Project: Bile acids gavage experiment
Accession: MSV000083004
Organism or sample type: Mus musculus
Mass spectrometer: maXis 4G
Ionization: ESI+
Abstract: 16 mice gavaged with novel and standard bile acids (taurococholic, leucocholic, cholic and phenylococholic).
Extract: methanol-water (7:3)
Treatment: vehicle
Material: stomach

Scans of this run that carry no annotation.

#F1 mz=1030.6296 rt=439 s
104.1082 115
184.0744 31
487.2775 71
524.3669 538
525.3732 134
526.3810 39
546.3495 999
547.3533 340
548.3645 39

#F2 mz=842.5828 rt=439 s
104.1072 235
184.0760 27
487.2767 301
488.2751 73
546.2634 32
546.3530 999
547.3516 270
548.3527 47

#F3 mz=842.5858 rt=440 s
104.1067 324
135.0012 21
487.2785 322
488.2960 90
489.2716 34
490.3296 22
513.2764 22
524.3633 28
546.3508 999
547.3552 232
548.3633 44
572.3872 27
832.3951 20
838.3395 21

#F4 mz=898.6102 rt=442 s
104.1078 310
466.3199 24
487.2755 200
488.2852 50
489.2888 23
546.3504 999
547.3549 262
548.3506 50
572.3745 24

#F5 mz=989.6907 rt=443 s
104.1087 54
184.0712 70
341.3042 22
466.3252 108
467.3302 21
510.2960 23
524.3701 999
525.3740 280
526.3732 63
546.3510 20
550.3905 21
572.3597 24

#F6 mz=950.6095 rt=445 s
142.0305 60
294.3120 76
312.3211 46
445.2693 156
448.3075 49
449.3253 56
466.3285 999
467.3293 298
468.3434 100
488.3080 843
489.3145 153
546.3607 74
547.3620 76
572.3623 50

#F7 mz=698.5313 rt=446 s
346.2687 999
347.2206 24
347.2709 202
348.2727 32
375.2468 156
376.2495 52

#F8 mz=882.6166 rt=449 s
104.1069 449
155.0106 58
178.8745 51
184.0765 90
341.3031 101
342.3046 109
471.2861 227
472.2802 141
473.2913 65
529.2529 68
530.3552 999
531.3638 318
532.3690 337
533.3676 59

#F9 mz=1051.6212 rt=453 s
88.0383 65
104.1099 56
106.0481 126
260.0585 102
341.3022 454
342.3066 128
354.3036 93
421.2727 253
508.3004 236
524.3655 202
526.3151 999
527.3127 300
528.3187 126
570.2839 98

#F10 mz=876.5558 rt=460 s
177.1743 47
184.0715 49
207.9988 51
266.9932 41
341.3029 66
351.2561 87
412.9270 42
443.2480 81
461.2599 139
462.2652 51
546.2230 40
546.3559 42
548.2955 999
549.2907 252

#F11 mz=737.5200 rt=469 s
184.0725 227
245.2287 129
263.2358 346
337.2730 160
377.2652 738
378.2661 999
379.2709 954
380.2756 293
383.2108 145
383.2421 756
383.7437 253
384.2427 280
411.1997 348
413.2027 135

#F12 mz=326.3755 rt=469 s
184.2054 96
185.2056 20
186.2205 780
187.2250 72
326.3761 999

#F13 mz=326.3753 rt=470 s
184.2058 86
186.2206 871
187.2238 107
326.3757 999

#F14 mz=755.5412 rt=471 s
184.0724 330
377.2641 276
378.2664 51
401.2639 999
402.2687 259
403.2711 38

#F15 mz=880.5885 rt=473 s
106.0519 213
155.0072 57
242.0443 92
260.0526 149
305.9810 56
341.3022 999
342.3047 404
354.2995 100
421.2627 275
422.2680 69
508.2999 371
509.3018 58
526.3135 410
527.3135 188

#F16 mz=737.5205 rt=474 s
184.0713 114
245.2256 187
263.2357 520
264.2409 87
337.2736 202
377.2636 426
378.2676 999
379.2699 750
380.2761 212
383.2425 112
383.7438 94
411.2016 493
412.2055 99
413.2008 119

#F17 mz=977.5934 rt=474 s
181.0848 22
263.2288 25
283.0135 35
337.2696 46
338.2839 25
341.2962 26
351.2117 23
443.2513 119
618.2487 28
621.2895 24
623.3154 999
624.3176 273
625.3240 86
626.3671 23

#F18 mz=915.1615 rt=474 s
245.2272 285
263.2357 750
337.2720 276
355.2821 229
383.2437 999
383.7452 407
384.2428 468
384.7462 240
411.2001 938
412.2072 221
413.2014 404
560.3815 380
560.8883 225
561.3805 234

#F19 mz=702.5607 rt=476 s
184.0729 883
185.0687 69
207.0938 28
267.1207 36
347.1936 999
347.2766 29
348.1936 204
348.2853 814
349.2108 34
349.2850 141
350.3125 31
351.1707 31
377.2628 353
378.2723 91

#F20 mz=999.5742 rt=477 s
155.1456 55
286.9927 66
288.9218 54
347.1594 65
347.1985 114
378.2870 55
465.2318 202
497.2867 53
623.3247 97
645.3005 999
646.3040 401
647.3013 111
647.3890 54
721.4201 61

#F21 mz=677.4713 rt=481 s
104.1058 70
113.0628 41
137.0577 101
137.1375 41
184.0748 53
191.1258 43
305.9773 66
323.1920 999
324.1954 198
328.1950 40
367.2526 48
377.2615 102
516.2961 37
616.3881 39

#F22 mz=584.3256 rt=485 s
98.9861 72
109.0283 90
138.0403 63
150.0051 61
155.0096 999
184.0742 67
184.9949 61
193.0841 136
198.9858 62
209.1156 69
249.2315 58
341.3085 190
452.4870 68
496.2646 81

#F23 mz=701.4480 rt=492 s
184.0730 190
373.2097 999
374.2118 268
375.2121 27

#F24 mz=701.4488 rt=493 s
184.0712 131
373.2094 999
374.2144 215
375.2175 29

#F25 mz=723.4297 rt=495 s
89.0652 36
109.1043 32
118.0600 36
184.0706 245
268.0063 44
279.2573 47
373.2097 999
374.2173 272
391.2868 70
394.2823 107
395.2945 71
435.1899 34
585.5427 41
723.4285 33

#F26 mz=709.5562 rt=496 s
184.0734 21
351.2242 26
353.2635 999
354.2663 230
355.2702 23
379.2784 736
380.2819 177
381.2810 20

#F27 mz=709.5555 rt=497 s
184.0723 23
349.2064 28
350.2106 29
353.2637 999
354.2670 217
355.2666 47
379.2794 891
380.2837 183
381.2902 27

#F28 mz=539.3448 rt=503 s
95.0893 52
104.1087 37
125.0013 33
137.0691 33
237.1135 40
255.0939 34
265.1069 41
301.1136 36
312.3020 36
337.1200 40
355.3051 35
409.2840 107
521.3298 44
539.3470 999

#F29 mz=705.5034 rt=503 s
111.0786 35
184.0733 850
185.0771 76
335.1556 43
339.2835 45
349.2118 999
349.2675 52
350.2139 370
351.1464 33
351.2231 42
353.1308 48
353.2617 174
379.2792 579
703.4617 36

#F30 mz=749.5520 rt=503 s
95.0868 51
137.1319 53
184.0716 189
325.2073 130
379.2801 459
380.2810 85
389.3079 61
391.3346 68
393.2585 999
394.2589 225
395.2052 82
395.2661 61
605.5488 125
606.5492 60

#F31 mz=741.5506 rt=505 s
265.2518 49
379.2798 578
380.2830 999
381.2852 831
382.2878 186
383.2934 23
385.2681 74
413.2157 62
415.2187 23

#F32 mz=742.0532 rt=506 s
137.0571 101
184.0752 118
265.2580 162
357.2935 94
379.2823 375
380.2819 999
381.2866 855
382.2859 491
383.1716 89
383.2834 118
385.2538 132
387.1860 110
413.2152 288
603.5280 169

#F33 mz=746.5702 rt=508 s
97.1024 98
126.0241 78
177.1098 92
184.0719 999
265.2523 111
325.2071 229
339.2871 81
348.2554 76
349.2663 83
393.2571 150
603.5297 207
604.5458 115
605.5504 518
606.5524 128

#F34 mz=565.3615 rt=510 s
102.0929 60
109.1053 34
133.1013 30
184.0766 124
209.0768 30
255.1132 32
311.2911 82
368.3530 226
435.2972 43
436.2832 30
461.3468 38
526.4725 33
547.3499 58
565.3604 999

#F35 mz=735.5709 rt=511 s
184.0727 999
185.0754 101
379.2803 638
380.2857 125
381.2893 28

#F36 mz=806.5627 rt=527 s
146.9815 999
184.0727 979
621.4825 632
622.4888 256
623.4973 573
624.5018 205
625.5136 220
745.4752 481
746.4807 210
747.4901 482
748.4974 220
749.5039 189
804.5486 607
806.5638 762

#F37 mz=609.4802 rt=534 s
184.0720 154
185.0778 25
249.1087 24
327.2263 999
328.2281 195
607.4532 30

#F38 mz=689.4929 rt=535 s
123.0792 51
133.0884 59
184.0717 54
191.1271 40
192.1355 41
327.2284 182
337.2735 123
353.2250 262
354.2238 94
406.3368 43
409.2405 193
551.5162 46
687.4712 45
689.4922 999

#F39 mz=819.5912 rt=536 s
125.0027 48
146.9758 51
184.0724 999
185.0783 245
191.1157 77
239.1413 51
249.1715 62
265.1028 51
277.1611 54
379.2491 48
421.2904 941
422.2940 362
636.4962 49
639.5359 56

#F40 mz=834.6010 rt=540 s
134.9986 49
146.9793 107
177.1103 44
184.0724 999
213.1157 83
325.1514 44
327.2268 42
361.2805 67
647.4981 127
648.5182 43
651.5427 60
771.4932 47
773.4890 72
832.5930 80

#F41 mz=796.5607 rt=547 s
104.1023 52
145.1200 72
184.0725 999
185.0712 112
191.1254 94
198.0868 47
351.2322 42
381.2613 69
440.2423 49
462.3601 70
558.4846 51
581.1071 43
653.5551 58
737.4540 54

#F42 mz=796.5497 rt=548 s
98.9895 58
112.9975 54
135.0021 48
143.1054 51
146.9817 113
148.1203 46
158.0990 63
167.0712 48
177.1115 87
184.0725 999
185.0773 69
205.1463 85
768.5400 47
796.5407 113

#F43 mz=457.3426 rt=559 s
116.0175 87
116.0512 97
132.1010 69
172.0797 265
186.1096 83
238.2554 72
240.2662 395
241.2731 111
264.2654 163
281.2250 67
298.2537 999
299.2573 288
308.3312 95
354.3327 270

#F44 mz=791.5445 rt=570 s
89.0604 50
133.0834 62
164.0044 215
179.1059 52
184.0726 999
186.0858 57
226.9487 76
239.1618 51
367.1710 71
399.1964 62
548.3502 50
649.5156 103
650.5213 87
747.4830 78

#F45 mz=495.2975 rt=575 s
104.1097 54
111.1171 144
149.0277 71
177.1280 62
184.0763 59
217.1598 60
221.1503 51
223.1065 59
295.0391 56
306.0932 57
361.1570 73
363.1955 104
403.3560 65
495.2977 999

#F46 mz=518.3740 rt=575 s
97.0706 31
135.0057 52
249.0724 84
305.1288 444
306.1330 117
361.1912 999
362.1965 254
363.2005 36
417.2550 305
418.2608 76
473.3184 86
474.3185 50

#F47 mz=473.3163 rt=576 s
127.0812 56
135.0028 304
137.0959 56
158.9628 68
173.0354 91
215.0257 47
249.0657 663
250.0682 79
305.1302 999
306.1290 183
347.1764 123
361.1905 915
362.1915 296
417.2546 83

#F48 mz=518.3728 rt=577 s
135.0050 27
249.0712 101
283.1313 26
305.1282 261
306.1289 48
361.1895 999
362.1976 244
363.1963 47
417.2494 291
418.2589 124
473.3108 104
473.3685 26
474.3174 33
475.3301 25

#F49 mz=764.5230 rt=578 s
103.0790 79
120.9639 65
133.0869 56
164.0100 91
177.1157 67
184.0732 999
185.0769 225
186.0783 59
267.2661 63
341.3073 107
623.4994 227
624.5042 95
627.5273 199
627.5492 210

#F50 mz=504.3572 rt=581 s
121.0681 55
175.0290 44
193.0882 46
235.0502 439
291.0580 46
291.1121 781
292.1161 80
319.1042 94
347.1740 999
348.1815 155
375.1637 45
377.1974 49
403.2357 178
477.3083 44

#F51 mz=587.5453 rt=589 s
87.0477 40
120.0830 38
123.0792 59
124.0341 35
135.0048 130
141.0946 33
204.1302 32
207.0974 33
269.1330 43
279.1208 36
421.2167 45
453.2411 40
585.3549 38
587.5462 999

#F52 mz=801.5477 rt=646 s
90.9780 47
123.0478 56
162.0519 65
200.9449 42
226.9476 52
270.9761 39
324.9019 31
362.9193 34
392.8878 35
469.2048 31
521.3066 278
522.3159 65
523.3154 81
801.5494 999

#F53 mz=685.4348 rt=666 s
117.0923 130
123.0398 62
133.0812 59
135.0025 58
169.0530 65
181.1533 58
216.9228 99
253.1072 67
317.2071 348
327.1842 63
373.2351 66
559.4882 68
623.4853 61
685.4369 999

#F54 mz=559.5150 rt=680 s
134.0195 53
135.0081 57
165.0902 57
175.0376 104
179.0657 93
205.0097 71
219.0570 64
226.9501 129
251.0560 52
259.0660 73
302.2929 54
312.1149 51
423.2629 62
559.5195 999

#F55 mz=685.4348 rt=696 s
136.0016 62
155.0686 62
157.1202 73
175.0310 97
193.0816 61
309.1642 63
311.1548 56
313.1257 71
317.2106 244
329.3369 56
367.1322 60
448.3783 62
683.4843 58
685.4260 999

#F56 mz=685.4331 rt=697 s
118.0752 71
134.0231 65
135.0043 139
176.0678 75
223.0928 99
226.9489 99
227.1844 67
293.1752 65
311.1386 78
317.2066 207
337.1615 87
341.1553 79
385.1812 82
685.4375 999

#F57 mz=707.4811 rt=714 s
123.0806 54
159.0486 41
191.1026 47
209.0739 43
351.1725 41
495.2658 46
551.3262 108
607.3915 83
608.3784 50
639.5008 999
640.5019 456
641.5046 108
663.4578 182
664.4651 54

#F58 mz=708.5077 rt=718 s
123.0424 78
132.9922 81
495.2589 682
496.2726 149
551.3270 999
552.3356 270
553.3264 88
607.3939 980
608.3976 475
639.4965 450
640.5086 208
663.4540 667
664.4530 208
665.4603 86

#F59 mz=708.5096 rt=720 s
439.2011 113
495.2651 859
496.2678 191
551.3312 999
552.3311 414
553.3347 59
607.3947 951
608.3937 398
609.3922 103
639.4946 132
640.5104 69
663.4578 516
664.4653 243
665.4621 64

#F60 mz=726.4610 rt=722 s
685.4366 999
686.4402 419
687.4408 119
